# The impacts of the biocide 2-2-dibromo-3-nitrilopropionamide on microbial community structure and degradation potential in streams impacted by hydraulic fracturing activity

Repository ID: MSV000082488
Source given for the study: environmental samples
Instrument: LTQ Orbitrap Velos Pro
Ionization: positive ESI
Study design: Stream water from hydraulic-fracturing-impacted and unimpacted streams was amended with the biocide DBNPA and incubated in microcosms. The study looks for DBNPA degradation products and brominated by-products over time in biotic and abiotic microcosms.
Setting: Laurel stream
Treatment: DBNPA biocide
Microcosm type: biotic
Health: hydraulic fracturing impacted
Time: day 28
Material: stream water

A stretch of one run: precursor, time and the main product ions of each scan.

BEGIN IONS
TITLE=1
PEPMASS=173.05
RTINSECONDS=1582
52.963 6
73.955 6
80.896 6
111.044 25
113.942 7
119.878 6
120.024 48
132.998 8
145.101 8
149.866 6
151.941 6
155.070 100
END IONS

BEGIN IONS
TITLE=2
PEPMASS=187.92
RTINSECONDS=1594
50.014 3
65.040 4
73.044 4
74.908 4
76.988 4
84.980 4
120.024 39
141.983 4
144.011 49
151.870 4
159.975 23
165.833 4
169.906 100
173.084 5
177.986 10
180.118 3
180.122 3
187.917 48
END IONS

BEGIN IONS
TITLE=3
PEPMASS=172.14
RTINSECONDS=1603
53.008 4
70.096 5
100.940 5
113.107 19
114.091 53
120.024 100
122.884 6
132.117 5
136.943 6
151.078 5
154.134 29
155.118 25
169.873 5
END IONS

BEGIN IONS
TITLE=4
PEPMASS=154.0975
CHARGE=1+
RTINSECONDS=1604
84.081 14
111.092 24
120.024 17
126.103 10
127.087 9
137.043 9
137.071 100
END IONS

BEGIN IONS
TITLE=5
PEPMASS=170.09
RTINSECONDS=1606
70.999 5
82.025 5
120.024 100
142.967 4
152.904 7
162.017 6
END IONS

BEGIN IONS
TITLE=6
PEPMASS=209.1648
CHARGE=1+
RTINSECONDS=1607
82.065 3
83.085 2
84.081 3
96.081 6
100.112 91
110.060 10
120.024 21
122.060 2
127.087 64
139.087 100
190.933 4
192.138 12
209.165 4
END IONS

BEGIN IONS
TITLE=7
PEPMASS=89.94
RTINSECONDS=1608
72.044 85
72.081 100
73.084 39
76.109 23
END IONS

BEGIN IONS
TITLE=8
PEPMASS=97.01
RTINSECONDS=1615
62.543 3
64.604 3
66.152 3
69.161 3
70.621 3
73.327 3
78.997 100
88.260 3
89.558 4
97.008 15
END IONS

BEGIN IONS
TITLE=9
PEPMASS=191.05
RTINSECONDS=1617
98.977 9
116.987 41
119.003 24
120.024 51
129.959 89
136.005 6
144.982 92
145.028 5
145.990 100
146.998 11
162.956 12
162.993 13
163.050 4
164.000 5
173.096 6
175.049 12
175.921 4
175.964 19
END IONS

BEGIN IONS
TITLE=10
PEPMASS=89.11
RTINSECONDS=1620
52.994 6
70.065 12
72.044 100
72.081 85
END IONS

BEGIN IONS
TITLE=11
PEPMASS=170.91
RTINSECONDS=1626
60.981 7
61.974 7
63.974 8
76.066 7
78.910 8
103.127 7
112.890 8
120.024 100
152.903 30
153.091 14
END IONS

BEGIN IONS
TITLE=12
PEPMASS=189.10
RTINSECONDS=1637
114.992 3
119.963 2
120.024 14
127.963 4
142.986 4
143.994 6
145.006 13
145.042 100
171.117 3
176.209 2
179.878 2
END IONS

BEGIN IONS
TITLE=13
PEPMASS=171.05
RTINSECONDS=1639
50.959 7
64.009 6
65.061 6
75.872 7
120.024 100
136.005 9
145.078 9
152.904 26
END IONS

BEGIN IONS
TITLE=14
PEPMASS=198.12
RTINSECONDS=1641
111.092 4
120.024 25
153.102 15
153.912 16
154.134 4
169.906 6
169.930 100
170.914 14
171.922 25
177.935 6
180.150 11
180.935 6
181.097 4
181.918 21
185.901 19
187.941 4
193.930 22
195.946 21
END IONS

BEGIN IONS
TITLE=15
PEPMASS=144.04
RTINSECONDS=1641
57.043 6
75.037 6
85.040 6
86.051 7
94.870 7
97.094 7
100.005 7
106.856 7
108.974 7
109.875 7
110.942 6
115.979 6
116.003 33
120.024 100
127.008 27
136.005 14
136.068 6
END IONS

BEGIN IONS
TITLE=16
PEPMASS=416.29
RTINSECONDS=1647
120.024 3
318.896 14
336.907 13
371.228 100
END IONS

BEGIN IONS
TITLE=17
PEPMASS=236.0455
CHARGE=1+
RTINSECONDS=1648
67.944 5
70.915 5
85.110 5
86.937 5
108.962 5
120.024 100
139.152 5
149.083 5
168.867 5
179.106 8
205.156 5
206.917 19
219.960 5
226.789 6
233.892 6
END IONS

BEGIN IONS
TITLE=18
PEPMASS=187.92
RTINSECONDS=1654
51.000 4
55.086 6
84.928 6
85.040 5
88.957 6
106.958 6
120.024 67
135.959 6
136.006 12
144.011 69
144.046 6
159.975 26
169.906 100
173.046 5
177.986 14
181.849 6
181.941 5
187.917 50
END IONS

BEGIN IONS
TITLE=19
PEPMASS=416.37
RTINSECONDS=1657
120.024 3
318.896 34
336.907 31
371.228 100
398.863 2
END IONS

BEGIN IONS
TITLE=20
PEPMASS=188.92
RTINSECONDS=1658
87.102 2
95.117 3
120.024 18
142.987 3
143.995 4
145.006 15
145.042 100
159.975 2
160.911 2
164.805 2
END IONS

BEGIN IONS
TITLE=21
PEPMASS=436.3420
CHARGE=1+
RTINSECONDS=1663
112.920 7
120.024 65
123.131 7
164.836 7
243.822 7
262.140 7
264.902 6
322.916 11
323.919 9
324.913 14
337.230 7
337.748 7
337.972 12
347.840 6
375.837 9
389.853 8
391.285 100
393.228 7
END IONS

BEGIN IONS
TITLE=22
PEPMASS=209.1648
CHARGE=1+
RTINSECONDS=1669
82.065 4
83.086 4
84.081 4
96.081 5
100.112 77
110.060 9
120.024 19
127.087 63
139.087 100
167.911 2
190.933 4
192.138 9
END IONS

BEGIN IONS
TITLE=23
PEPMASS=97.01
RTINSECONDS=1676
53.917 5
57.897 4
59.911 4
62.086 5
62.953 5
72.077 5
74.963 4
78.997 100
92.010 4
97.008 13
END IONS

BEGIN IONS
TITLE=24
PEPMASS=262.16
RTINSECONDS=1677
65.011 6
72.900 6
74.084 6
107.924 6
120.024 100
122.157 6
128.884 6
129.980 6
130.073 6
136.006 8
149.955 7
168.987 8
172.863 8
186.872 6
218.927 7
236.040 8
244.191 93
247.894 18
END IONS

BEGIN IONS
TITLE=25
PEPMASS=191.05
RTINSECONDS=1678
116.987 44
119.003 15
120.024 37
126.982 6
129.959 87
130.924 4
132.048 4
138.034 8
144.982 94
145.990 100
146.998 15
162.956 10
162.993 11
173.096 6
175.049 18
175.922 5
175.964 17
183.165 5
END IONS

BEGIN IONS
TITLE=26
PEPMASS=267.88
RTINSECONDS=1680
68.039 6
120.024 100
136.006 10
136.061 8
137.086 6
158.142 7
183.078 6
221.945 12
223.118 10
239.929 16
250.070 7
250.968 10
251.081 11
258.982 7
END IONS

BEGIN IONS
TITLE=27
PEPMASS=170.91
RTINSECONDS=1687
81.977 8
96.093 8
99.038 9
119.944 12
120.024 100
144.137 10
152.903 34
153.091 16
161.138 10
END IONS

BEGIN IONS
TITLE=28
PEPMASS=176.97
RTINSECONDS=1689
53.057 7
54.038 7
54.057 9
66.976 9
73.966 8
80.063 7
120.024 58
148.039 34
149.023 12
159.071 100
159.081 14
159.117 18
163.078 10
172.050 8
173.061 8
175.008 9
END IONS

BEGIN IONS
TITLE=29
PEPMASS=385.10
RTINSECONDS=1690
120.024 13
322.036 2
334.728 10
335.228 4
350.065 4
366.757 2
366.799 3
367.092 18
368.077 100
END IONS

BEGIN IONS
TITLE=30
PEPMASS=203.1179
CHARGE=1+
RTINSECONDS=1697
52.949 7
60.908 6
86.970 6
87.980 7
96.858 7
103.095 16
120.024 94
136.005 8
137.094 7
147.068 16
162.091 100
163.877 7
177.181 7
186.107 6
200.085 6
203.118 14
END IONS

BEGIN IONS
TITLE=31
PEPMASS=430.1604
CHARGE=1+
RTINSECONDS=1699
117.995 4
120.024 31
121.011 3
188.130 3
206.143 3
208.953 16
210.950 6
306.227 3
318.922 25
319.925 8
320.919 57
331.797 9
342.020 4
347.850 5
368.077 11
385.103 100
402.774 4
413.079 5
END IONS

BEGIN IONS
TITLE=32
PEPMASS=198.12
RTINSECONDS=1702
111.092 4
120.024 45
126.827 3
153.102 9
153.912 11
154.134 7
169.930 100
170.914 17
171.922 10
177.936 4
180.150 17
180.935 7
181.098 4
181.918 10
185.901 6
187.941 5
193.930 18
195.946 20
END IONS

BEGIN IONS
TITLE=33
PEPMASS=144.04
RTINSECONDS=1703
64.959 7
90.036 6
100.005 12
116.003 22
120.024 100
121.913 6
125.882 6
127.008 23
132.054 6
END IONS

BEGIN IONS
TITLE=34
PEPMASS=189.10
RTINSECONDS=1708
90.127 2
93.019 2
109.047 2
109.101 2
120.024 26
127.963 3
143.994 5
145.006 12
145.042 100
180.829 2
184.881 3
END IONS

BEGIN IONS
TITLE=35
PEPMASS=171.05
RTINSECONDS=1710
52.023 8
59.899 10
84.892 12
99.046 9
103.990 10
116.919 12
117.030 9
117.837 9
118.994 10
120.024 100
124.025 10
136.817 11
152.904 32
153.091 19
167.993 10
END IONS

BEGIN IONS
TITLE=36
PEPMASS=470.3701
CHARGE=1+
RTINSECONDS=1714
120.024 4
209.165 17
210.149 11
226.191 6
227.176 5
244.202 19
336.228 17
337.212 16
343.307 28
354.239 9
417.322 3
435.333 31
452.360 33
452.781 5
453.344 100
END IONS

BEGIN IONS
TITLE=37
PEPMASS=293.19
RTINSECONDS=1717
120.024 7
123.117 5
193.139 100
202.107 20
234.178 5
243.146 2
247.876 2
259.907 3
274.931 8
275.001 4
END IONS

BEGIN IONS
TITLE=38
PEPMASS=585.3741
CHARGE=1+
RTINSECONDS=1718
184.170 2
202.108 25
284.186 70
302.196 25
324.217 2
385.270 67
402.213 48
411.285 3
424.308 4
467.348 67
485.284 2
485.359 100
524.321 5
END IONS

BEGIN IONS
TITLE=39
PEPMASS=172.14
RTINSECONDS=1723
68.009 6
92.029 7
94.075 8
99.872 7
99.912 6
113.107 39
114.091 94
120.024 100
136.006 7
138.074 7
154.134 50
155.118 44
164.816 9
164.867 7
END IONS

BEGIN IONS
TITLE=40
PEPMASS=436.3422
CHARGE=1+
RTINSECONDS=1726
120.024 59
160.898 6
209.164 8
227.195 7
297.043 6
322.917 13
323.918 8
324.913 14
336.227 14
337.233 19
337.972 9
352.706 6
390.830 7
391.284 100
392.840 6
412.986 6
418.326 7
418.770 8
END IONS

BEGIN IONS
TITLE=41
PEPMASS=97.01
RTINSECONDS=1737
63.061 5
64.096 5
71.059 6
77.896 5
78.997 100
85.889 5
97.008 12
END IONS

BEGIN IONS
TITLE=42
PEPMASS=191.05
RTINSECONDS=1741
98.977 7
116.987 45
117.995 4
119.003 19
120.024 44
129.959 81
136.006 5
144.982 79
145.990 100
146.998 13
162.956 7
162.993 10
163.038 5
163.050 4
164.000 6
175.049 16
175.920 8
175.965 17
END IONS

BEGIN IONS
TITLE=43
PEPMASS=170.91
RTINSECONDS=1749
57.908 6
81.913 4
120.024 100
123.882 5
136.004 5
152.863 7
152.904 27
168.953 5
END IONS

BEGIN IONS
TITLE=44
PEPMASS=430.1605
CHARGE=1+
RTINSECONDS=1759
111.863 2
120.024 35
148.927 2
182.871 2
195.157 2
208.953 13
210.951 4
260.773 2
318.922 27
319.926 9
320.919 48
331.796 7
342.016 6
347.850 4
368.076 8
385.103 100
385.207 8
413.075 7
END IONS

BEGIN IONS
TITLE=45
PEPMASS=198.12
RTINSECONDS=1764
90.943 3
120.024 37
153.102 13
153.911 16
154.134 7
169.906 4
169.930 100
170.914 19
171.922 28
177.935 6
179.950 4
180.150 16
180.935 9
181.917 23
185.901 18
187.941 5
193.930 20
195.946 26
END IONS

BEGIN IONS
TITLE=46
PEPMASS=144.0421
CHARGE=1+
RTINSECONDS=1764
58.026 5
70.904 6
72.056 5
98.096 7
100.005 13
107.145 5
116.003 17
120.024 100
126.871 6
127.008 12
END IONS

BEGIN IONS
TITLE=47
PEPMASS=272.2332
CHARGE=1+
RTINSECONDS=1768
65.021 5
85.921 5
120.024 100
136.005 7
140.051 5
170.789 5
171.126 7
190.940 22
192.992 6
196.192 5
203.111 5
226.928 21
232.837 5
238.867 5
253.885 5
255.170 15
256.022 5
258.170 10
END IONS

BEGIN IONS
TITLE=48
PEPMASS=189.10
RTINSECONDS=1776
74.087 2
120.024 19
127.963 2
136.007 2
142.987 3
143.995 4
145.006 10
145.042 100
154.145 2
161.037 2
END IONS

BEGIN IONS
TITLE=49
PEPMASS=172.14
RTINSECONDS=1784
77.957 2
87.092 3
97.092 3
98.117 3
113.107 8
114.091 39
120.024 100
137.816 2
141.860 3
153.022 3
154.134 17
155.118 15
END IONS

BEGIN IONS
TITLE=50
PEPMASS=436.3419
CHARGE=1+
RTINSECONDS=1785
120.024 53
149.023 4
209.164 5
226.192 8
226.988 3
227.795 3
228.017 3
279.158 5
322.916 10
323.054 3
323.922 4
324.914 11
336.228 14
337.232 11
345.217 3
375.838 6
391.204 4
391.284 100
END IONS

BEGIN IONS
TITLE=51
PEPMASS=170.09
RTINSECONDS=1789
71.093 5
72.935 6
78.894 5
83.916 4
118.082 5
120.024 100
128.022 5
130.053 4
142.083 5
155.150 5
END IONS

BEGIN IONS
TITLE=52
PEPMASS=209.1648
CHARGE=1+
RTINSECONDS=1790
83.086 3
84.081 3
96.081 5
98.096 2
100.112 79
110.060 11
120.024 33
127.087 69
139.087 100
167.911 3
190.933 8
192.138 7
END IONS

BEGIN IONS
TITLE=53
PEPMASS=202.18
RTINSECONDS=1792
64.037 6
81.880 6
93.047 7
108.044 42
109.048 23
120.024 100
120.950 5
130.833 6
136.006 7
145.050 14
146.118 41
173.926 13
192.922 10
197.926 16
END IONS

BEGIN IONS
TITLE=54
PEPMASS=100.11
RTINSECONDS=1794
57.972 12
72.038 10
72.068 100
72.081 22
90.969 13
END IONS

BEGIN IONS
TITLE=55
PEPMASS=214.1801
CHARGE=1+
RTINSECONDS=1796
66.937 5
75.908 4
77.107 5
110.963 4
120.024 81
130.996 5
138.035 6
158.027 27
168.948 31
169.991 6
186.011 30
186.958 44
195.912 14
196.087 26
197.095 100
197.901 15
198.079 15
210.810 4
END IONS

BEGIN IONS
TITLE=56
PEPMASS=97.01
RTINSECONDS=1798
67.028 3
70.038 4
76.917 3
78.997 100
97.008 15
END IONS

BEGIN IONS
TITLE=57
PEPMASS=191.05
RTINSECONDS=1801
98.977 7
116.987 34
119.003 14
120.024 47
126.972 4
129.959 81
144.982 80
145.990 100
146.998 9
162.956 8
162.992 9
163.038 6
164.001 8
173.096 5
175.049 11
175.920 5
175.964 15
181.990 3
END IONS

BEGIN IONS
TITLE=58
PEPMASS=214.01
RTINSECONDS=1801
58.064 3
93.865 3
97.934 2
120.024 44
136.006 4
158.027 5
158.964 4
168.948 23
185.095 3
186.011 14
186.958 25
195.912 6
196.087 28
197.070 5
197.095 100
198.079 10
204.021 4
206.930 2
END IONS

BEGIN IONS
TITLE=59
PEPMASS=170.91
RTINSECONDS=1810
98.093 5
108.928 5
118.109 5
119.108 5
120.024 100
120.889 5
152.903 16
153.076 6
166.019 6
END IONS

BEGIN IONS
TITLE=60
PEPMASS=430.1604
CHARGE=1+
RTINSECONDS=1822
120.024 29
208.953 7
210.949 3
318.923 17
319.925 6
320.919 32
331.797 3
341.018 4
342.018 9
360.029 4
368.076 8
385.103 100
385.207 6
412.067 2
413.077 5
END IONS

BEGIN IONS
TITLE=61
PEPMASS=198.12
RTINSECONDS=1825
111.092 5
120.024 61
153.102 21
153.911 20
154.134 7
169.906 5
169.930 100
170.914 17
171.922 30
177.935 5
180.150 24
180.935 5
181.918 21
185.901 19
187.917 4
187.940 6
193.930 15
195.946 17
END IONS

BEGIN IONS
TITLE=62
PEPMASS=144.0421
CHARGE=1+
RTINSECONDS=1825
51.906 4
70.077 5
85.923 5
88.870 5
97.023 4
99.095 5
100.005 6
100.948 5
109.948 5
109.992 6
111.842 4
116.003 22
120.024 100
127.008 16
136.005 8
END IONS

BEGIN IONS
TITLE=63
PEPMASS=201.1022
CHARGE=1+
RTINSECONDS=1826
73.983 2
94.065 3
95.932 2
108.044 100
120.024 32
125.057 2
126.054 2
173.014 4
173.072 3
184.076 10
184.175 2
186.042 25
190.922 2
193.039 2
END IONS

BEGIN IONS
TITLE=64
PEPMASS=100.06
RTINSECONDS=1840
58.057 6
59.933 7
62.910 7
66.069 9
72.068 100
72.081 13
83.880 8
END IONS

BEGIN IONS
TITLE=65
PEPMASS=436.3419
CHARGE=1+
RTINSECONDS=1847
116.920 5
120.024 41
204.965 5
207.969 5
211.152 6
226.191 19
227.195 12
322.916 7
324.914 7
336.228 34
337.231 33
337.972 7
341.684 7
375.837 8
389.851 5
391.285 100
417.322 8
418.327 12
END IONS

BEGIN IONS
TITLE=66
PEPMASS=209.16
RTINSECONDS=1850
83.086 3
96.081 3
98.096 2
100.112 83
110.060 8
120.024 14
127.087 56
139.087 100
166.159 3
167.911 3
190.933 3
192.138 6
END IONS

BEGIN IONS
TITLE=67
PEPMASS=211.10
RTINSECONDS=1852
60.042 6
97.020 8
105.922 8
110.079 7
113.109 8
119.954 7
120.024 100
169.819 8
169.906 79
187.917 45
187.936 6
192.959 15
194.016 11
END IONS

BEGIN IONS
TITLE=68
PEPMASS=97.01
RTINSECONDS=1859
50.933 4
56.080 5
71.023 6
74.037 4
78.997 100
93.928 5
97.008 12
END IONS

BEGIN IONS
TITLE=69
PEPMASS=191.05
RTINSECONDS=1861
65.019 3
98.976 7
116.987 25
119.003 14
120.024 35
129.959 61
136.006 5
144.982 67
145.990 100
146.998 7
162.956 7
162.993 7
163.050 4
164.001 5
173.096 4
175.049 16
175.920 6
175.964 10
END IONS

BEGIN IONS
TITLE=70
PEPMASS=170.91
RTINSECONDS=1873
51.922 5
55.045 5
59.888 5
75.961 4
77.039 4
120.024 100
136.006 6
146.834 4
152.903 12
162.205 5
END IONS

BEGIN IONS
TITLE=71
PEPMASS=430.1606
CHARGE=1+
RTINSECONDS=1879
120.024 26
318.923 7
319.926 3
320.919 13
341.018 2
342.017 6
368.077 11
385.103 100
385.205 3
413.077 5
END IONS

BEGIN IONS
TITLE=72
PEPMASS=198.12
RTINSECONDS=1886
111.092 6
120.024 20
136.006 4
153.102 17
153.911 8
154.134 11
169.930 100
170.914 15
171.922 9
177.935 8
180.150 26
180.935 9
181.097 4
181.918 7
185.901 5
187.941 7
193.930 20
195.946 21
END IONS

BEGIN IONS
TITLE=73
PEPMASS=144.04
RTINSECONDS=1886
57.937 6
98.055 6
100.005 17
106.846 7
111.858 6
116.003 32
120.024 100
127.008 21
136.006 11
142.041 6
END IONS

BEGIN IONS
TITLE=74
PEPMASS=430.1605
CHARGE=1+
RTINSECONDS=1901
120.024 21
208.953 17
210.950 7
304.016 2
313.668 2
318.922 50
320.919 100
343.014 4
369.079 4
373.438 2
385.103 5
386.105 38
395.066 5
413.077 81
414.061 4
END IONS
